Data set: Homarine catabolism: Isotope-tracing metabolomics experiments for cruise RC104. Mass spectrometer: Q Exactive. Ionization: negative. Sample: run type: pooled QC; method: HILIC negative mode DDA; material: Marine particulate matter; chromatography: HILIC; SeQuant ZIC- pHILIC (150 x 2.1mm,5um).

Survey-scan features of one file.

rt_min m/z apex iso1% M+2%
10.95 128.8909 6.5e6 - -
10.95 133.8858 2.4e5 - -
10.97 126.9024 3.0e5 - -
10.99 96.9684 1.7e7 1 40
10.99 110.9247 1.4e6 - -
11.01 128.8993 1.9e5 - -
11.03 130.8880 7.2e6 11 -
11.03 129.8917 8.3e5 4 96
11.03 114.9190 1.6e5 - -
11.05 134.8824 4.1e5 - -
11.05 135.0287 2.6e5 - -
11.07 61.0008 1.2e5 - -
11.10 132.8851 3.0e6 - -
11.10 112.9218 1.0e6 10 -
11.10 111.9255 1.8e5 - -
11.12 155.9100 1.7e6 13 75
11.12 168.9156 1.0e5 - -
11.14 94.9237 3.5e5 - -
11.16 159.9044 2.6e5 - -
11.16 226.8085 1.2e5 - -
11.16 188.8790 1.1e5 - -
11.18 108.9362 2.2e5 - -
11.18 145.0509 1.3e5 - -
11.18 92.0241 1.2e5 - -
11.18 61.0167 9.9e4 - -
11.20 61.0005 1.4e5 - -
11.20 222.8143 1.0e5 23 -
11.22 224.8114 1.8e5 - -
11.22 206.8452 1.0e5 - -
11.24 94.9556 2.3e5 - -
11.26 92.9586 7.9e5 - -
11.28 215.0321 3.3e5 7 34
11.28 162.8412 1.5e5 - -
11.30 182.9292 2.9e5 14 42
11.32 160.8410 8.9e5 - -
11.32 162.8381 8.1e5 3 27
11.35 195.8100 2.6e5 - -
11.35 199.8042 1.8e5 - -
11.35 150.9493 1.1e5 - -
11.37 197.8072 4.0e5 - -
11.37 132.8666 3.4e5 - -
11.37 170.8322 2.5e5 - -
11.37 168.8353 1.6e5 - -
11.37 172.8292 1.4e5 - -
11.46 61.0008 1.1e5 - -
11.46 134.9593 1.0e5 11 -
11.48 74.9925 2.2e6 - -
11.48 124.0061 1.0e6 2 4
11.48 115.0024 2.4e5 5 -
11.48 95.9788 2.2e5 - -
11.48 128.0312 1.8e5 - -
11.48 88.0391 1.0e5 - -
11.50 94.9792 4.2e6 - -
11.50 96.9760 1.2e5 - -
11.52 76.9687 2.4e5 - -
11.55 75.9932 3.2e5 - -
11.57 134.9807 1.9e5 - -
11.57 214.0810 1.2e5 - -
11.61 132.9831 7.2e5 - -
11.63 133.9839 1.7e5 - -
11.63 121.0282 1.4e5 - -
11.65 76.9900 3.7e5 - -
11.65 190.9740 1.6e5 - -
11.65 214.0799 1.4e5 - -
11.69 165.0183 2.8e5 10 -
11.69 145.0607 1.7e5 - -
11.74 109.0394 2.7e5 - -
11.74 145.0508 1.1e5 - -
11.81 214.0803 1.2e5 - -
11.97 61.0004 1.0e5 - -
12.13 214.0478 2.7e5 10 -
12.13 214.0806 1.2e5 - -
12.18 145.0509 1.1e5 - -
12.20 186.0249 2.1e5 8 -
12.20 152.0585 1.6e5 - -
12.20 151.0615 1.5e5 - -
12.20 147.0417 1.1e5 - -
12.22 146.0447 2.5e6 7 3
12.24 102.0547 2.8e5 - -
12.24 128.0340 2.2e5 7 -
12.26 61.0168 1.2e5 - -
12.28 61.0007 1.2e5 - -
12.34 317.0543 6.3e5 11 4
12.40 61.0004 1.3e5 - -
12.40 214.0801 1.2e5 - -
12.43 61.9953 1.5e6 - -
12.54 61.0167 1.2e5 - -
12.56 61.0006 1.3e5 - -
12.60 145.0508 9.9e4 10 -
12.62 106.0397 1.2e6 5 -
12.62 107.0350 2.7e5 - -
12.62 61.0007 1.2e5 - -
12.66 214.0809 1.2e5 - -
12.70 132.0290 2.8e5 - -
12.72 145.0508 1.0e5 - -
12.76 171.0054 2.1e5 - -
12.78 117.0180 2.2e5 6 -
12.82 214.0808 1.2e5 - -
12.85 61.9870 1.5e6 - -
12.85 61.0007 1.2e5 - -
12.86 145.0508 1.1e5 - -
12.97 145.0131 9.9e4 9 -
12.99 61.0005 1.3e5 - -
13.01 61.0170 1.1e5 - -
13.05 214.0807 1.3e5 - -
13.14 214.0801 1.3e5 - -
13.20 61.9870 1.4e6 - -
13.39 103.0023 1.3e5 - -
13.43 133.0130 3.3e5 - -
13.43 214.0806 1.3e5 - -
13.43 61.0007 1.2e5 - -
13.45 165.0183 2.4e5 - -
13.49 61.0168 1.3e5 - -
13.53 61.9870 1.4e6 - -
13.53 107.0350 3.1e5 - -
13.53 145.0507 1.3e5 - -
13.55 61.0003 1.1e5 - -
13.60 214.0806 1.3e5 - -
13.62 61.0008 1.2e5 - -
13.76 61.0006 1.2e5 - -
13.85 61.0167 1.6e5 - -
13.89 140.9644 1.4e5 - -
13.92 61.9870 1.3e6 - -
13.92 214.0804 1.3e5 - -
13.93 61.0004 1.3e5 - -
13.98 106.0397 1.6e6 5 -
13.98 109.0394 4.1e5 - -
13.98 107.0350 4.0e5 - -
13.98 83.0237 3.9e5 3 -
13.98 91.0288 2.8e5 - -
13.98 132.0555 2.5e5 6 -
13.98 145.0508 1.7e5 - -
13.98 136.0504 1.1e5 - -
13.98 105.0445 1.0e5 - -
13.98 148.0505 9.9e4 - -
14.00 61.9870 1.3e6 - -
14.00 92.0240 1.2e5 - -
14.06 148.9607 3.3e5 - -
14.11 90.9700 2.0e6 - -
14.17 214.0806 1.3e5 - -
14.19 61.0006 1.6e5 - -
14.19 206.9517 1.2e5 - -
14.21 100.9843 1.1e5 - -
14.36 61.9870 2.7e6 - -
14.38 137.9395 3.3e5 - -
14.40 213.0742 2.4e5 - -
14.41 152.9165 1.0e6 - -
14.41 96.9411 5.7e5 - -
14.41 138.9364 4.3e5 - -
14.41 98.9653 2.7e5 - -
14.41 80.9638 1.5e5 - -
14.43 136.9389 3.0e6 - -
14.44 96.9761 1.2e6 - -
14.44 97.0087 1.1e6 - -
14.44 61.0168 8.6e5 - -
14.44 96.9082 8.1e5 - -
14.44 61.0007 6.9e5 - -
14.46 79.9560 1.1e6 - -
14.47 96.9408 1.4e6 - -
14.47 96.9087 1.3e6 - -
14.48 61.9951 7.1e6 - -
14.50 216.8962 2.0e6 17 15
14.50 61.1150 5.4e5 - -
14.50 96.9729 4.8e5 - -
14.50 332.8374 2.5e5 - -
14.50 81.9518 1.9e5 - -
14.50 214.0785 1.8e5 - -
14.50 96.9796 1.3e5 - -
14.52 79.9560 1.5e6 - -
14.52 96.7125 1.3e6 - -
14.52 61.0005 7.4e5 - -
14.52 97.0095 5.1e5 - -
14.52 96.9710 3.6e5 - -
14.52 198.9267 2.6e5 - -
14.52 123.6766 1.2e5 - -
14.54 195.9260 1.6e6 - -
14.54 214.0812 3.0e5 - -
14.54 510.7982 2.0e5 - -
14.54 95.9507 1.7e5 - -
14.54 194.9767 1.4e5 - -
14.56 96.9587 8.4e8 0 5
14.56 97.9581 7.3e6 - -
14.56 292.8947 1.6e6 - -
14.56 97.2058 1.4e6 - -
14.56 216.9088 1.4e6 - -
14.56 176.9160 1.4e6 - -
14.56 97.9629 1.1e6 - -
14.56 232.8739 7.3e5 - -
14.56 435.9197 4.5e5 - -
14.56 390.8618 2.7e5 - -
14.56 215.0735 2.6e5 - -
14.56 195.6316 2.2e5 - -
14.56 302.0221 2.0e5 - -
14.56 157.0147 1.8e5 - -
14.57 194.9267 1.1e8 0 9
14.57 314.8641 5.1e6 15 18
14.57 106.0397 1.7e6 - -
14.57 330.8415 1.4e6 - -
14.57 412.8312 8.8e5 - -
14.57 109.0394 4.5e5 - -
14.57 84.0078 3.9e5 - -
14.57 428.8087 3.9e5 - -
14.57 91.0288 2.7e5 - -
14.57 107.9435 2.2e5 - -
14.57 294.8903 2.2e5 - -
14.57 414.8279 2.1e5 - -
14.57 174.9365 2.0e5 - -
14.57 75.0074 1.8e5 - -
14.57 89.9600 1.6e5 - -
14.59 96.9761 1.3e6 - -
14.59 96.9442 5.7e5 - -
14.59 97.0469 3.6e5 - -
14.59 218.8931 1.8e5 - -
14.59 123.6998 1.5e5 - -
14.59 197.9221 1.4e5 - -
14.61 62.9960 5.4e6 - -
14.61 61.9960 7.3e5 - -
14.61 96.8697 5.9e5 - -
14.61 198.9182 2.6e5 - -
14.61 61.0361 2.1e5 - -
14.62 96.9411 1.4e6 - -
14.62 98.9653 7.6e5 - -
14.62 96.9457 4.8e5 - -
14.62 97.0479 4.2e5 - -
14.62 100.9587 3.2e5 - -
14.62 255.2326 2.2e5 - -
14.64 97.2063 5.6e5 - -
14.64 178.9118 1.2e5 - -
14.65 138.9348 1.6e5 - -
14.65 76.9687 1.3e5 - -
14.66 61.1153 2.6e5 - -
14.66 191.0190 1.0e5 - -
14.68 61.9870 2.9e6 - -
14.68 96.9679 1.8e6 - -
14.68 158.0072 1.3e5 - -
14.70 96.7128 6.7e5 - -
14.71 96.9141 1.0e5 - -
14.75 98.9653 5.6e5 - -
14.75 137.9397 3.7e5 - -
14.76 97.0087 6.1e5 - -
14.76 218.8940 2.0e5 - -
14.80 96.9770 3.6e5 - -
14.81 118.9408 5.4e5 - -
14.83 96.9083 7.1e5 - -
14.83 61.0167 5.5e5 - -
14.84 106.0397 2.8e6 3 -
14.84 107.0350 6.0e5 - -
14.84 98.9654 6.0e5 - -
14.84 83.0237 5.7e5 - -
14.84 109.0394 5.3e5 - -
14.84 132.0555 4.0e5 - -
14.84 91.0288 3.9e5 - -
14.84 96.9763 3.3e5 - -
14.84 61.0168 3.2e5 - -
14.84 145.0509 2.8e5 - -
14.84 105.0445 1.7e5 - -
14.84 148.0505 1.7e5 - -
14.84 92.0240 1.6e5 - -
14.84 68.0129 1.5e5 - -
14.84 171.0666 1.2e5 - -
14.84 163.0615 1.1e5 - -
14.84 157.0509 1.0e5 - -
14.84 150.0661 9.9e4 - -
14.91 103.9976 3.8e5 - -
14.98 88.9867 1.6e5 - -
15.13 145.0508 1.1e5 - -
15.19 145.0508 1.3e5 - -
15.41 214.0805 1.2e5 - -
15.41 152.9165 1.2e5 - -
15.48 76.9900 2.7e5 - -
15.48 75.9933 2.3e5 - -
15.50 61.9870 1.0e6 - -
15.50 214.0808 1.3e5 - -
15.50 61.0006 1.1e5 - -
15.67 214.0806 1.2e5 - -
15.67 61.0005 1.1e5 - -
15.75 61.9870 1.0e6 - -
15.82 61.0007 1.1e5 - -
15.90 136.0504 1.3e5 - -
15.93 214.0807 1.1e5 - -
15.94 61.0166 1.0e5 - -
16.00 98.9655 1.8e5 - -
16.03 61.9870 1.0e6 - -
16.03 214.0805 1.2e5 - -
16.09 61.0005 1.2e5 - -
16.23 61.0007 1.1e5 - -
16.26 145.0508 1.7e5 - -
16.31 61.0167 1.0e5 - -
16.33 98.9654 1.8e5 - -
16.40 214.0808 1.3e5 - -
16.42 212.0544 1.0e5 - -
16.48 145.0508 2.1e5 - -
16.52 76.9900 2.9e5 - -
16.55 132.0555 2.9e5 - -
16.55 131.0350 1.3e5 - -
16.55 134.0347 1.2e5 - -
16.57 92.0240 1.5e5 - -
16.59 145.0508 1.5e5 11 7
16.61 61.0004 1.1e5 - -
16.67 145.0508 1.4e5 - -
16.82 61.9870 1.0e6 - -
16.86 145.0508 1.7e5 8 -
16.86 61.0007 1.2e5 - -
16.92 61.0004 1.2e5 - -
16.97 116.9272 1.8e5 - -
16.97 214.0807 1.2e5 - -
17.01 61.9870 9.9e5 - -
17.03 61.0005 1.3e5 - -
17.16 214.0808 1.3e5 - -
17.20 61.0167 1.1e5 - -
17.22 61.9870 9.2e5 - -
17.43 98.9655 1.1e5 - -
17.45 61.9870 9.5e5 - -
17.56 61.0008 1.0e5 - -
17.65 214.0808 1.2e5 - -
17.69 61.9870 9.2e5 - -
17.75 107.0350 7.0e5 - -
17.75 145.0508 2.3e5 - -
17.75 131.0350 1.3e5 - -
17.75 118.0398 1.1e5 - -
17.80 214.0805 1.3e5 - -
17.82 75.9932 2.5e5 - -
17.82 61.0007 1.1e5 - -
17.93 61.9870 9.0e5 - -
17.99 61.0167 1.0e5 - -
18.09 145.0508 1.9e5 - -
18.21 98.9655 1.7e5 - -
18.26 214.0809 1.2e5 - -
18.31 134.9806 1.5e5 - -
18.38 61.9870 9.0e5 - -
18.38 132.0555 3.0e5 - -
18.43 214.0806 1.3e5 - -
18.45 61.0167 1.5e5 - -
18.56 145.0508 1.7e5 - -
18.56 61.0006 1.2e5 - -
18.58 61.1150 1.0e5 - -
18.60 75.9932 2.5e5 - -
18.66 94.9916 2.0e5 - -
18.72 214.0803 1.2e5 16 -
18.74 61.9870 7.8e5 - -
18.89 214.0804 1.2e5 - -
18.98 96.9587 3.6e5 - -
19.05 61.9870 8.2e5 - -
19.05 61.0168 1.1e5 - -
19.07 214.0807 1.3e5 - -
19.17 76.9900 3.0e5 - -
19.19 94.9916 2.5e5 - -
19.22 61.0004 1.1e5 - -
19.24 214.0802 1.1e5 - -
19.34 61.9870 8.2e5 - -
19.37 61.0006 1.4e5 - -
19.37 214.0802 1.2e5 - -
19.41 94.9916 2.2e5 - -
19.41 61.0166 1.3e5 - -
19.44 76.9900 2.8e5 - -
19.47 61.0004 1.1e5 - -
19.58 61.9870 7.8e5 - -
19.61 61.0006 1.2e5 - -
19.65 61.0003 1.2e5 - -
19.71 61.0168 1.6e5 - -
19.75 94.9916 2.8e5 - -
19.80 61.9870 7.6e5 - -
19.82 214.0806 1.2e5 - -
19.88 145.0508 1.8e5 - -
19.88 131.0350 1.2e5 - -
19.90 132.0554 3.0e5 - -
19.96 61.0167 1.1e5 - -
19.99 214.0801 1.2e5 - -
20.18 214.0804 1.2e5 - -
20.29 145.0508 2.2e5 - -
20.29 122.0347 2.1e5 - -
20.29 61.0166 1.5e5 - -
20.29 110.0346 1.2e5 - -
20.29 131.0350 1.2e5 6 -
20.35 61.9870 7.3e5 - -
20.39 61.0167 1.5e5 - -
20.46 61.0007 1.3e5 - -
20.52 214.0808 1.2e5 - -
20.54 76.9900 3.0e5 - -
20.65 61.0168 1.3e5 - -
20.73 61.0004 1.3e5 - -
20.75 214.0799 1.0e5 - -
20.86 214.0807 1.1e5 16 -
20.88 61.0006 1.3e5 - -
20.96 131.0350 1.4e5 - -
20.99 214.0807 1.1e5 - -
21.07 61.0168 1.1e5 - -
21.14 61.0004 1.3e5 - -
21.25 214.0807 1.1e5 - -
21.27 61.0007 1.3e5 - -
21.35 131.0350 1.7e5 - -
21.42 145.0508 2.7e5 - -
21.42 214.0804 1.2e5 - -
21.48 61.9870 7.2e5 - -
21.48 61.0167 1.3e5 - -
21.68 61.0008 1.3e5 - -
21.73 75.9932 2.6e5 - -
21.73 214.0806 1.3e5 11 -
21.74 76.9900 3.2e5 - -
21.88 61.9870 7.6e5 - -
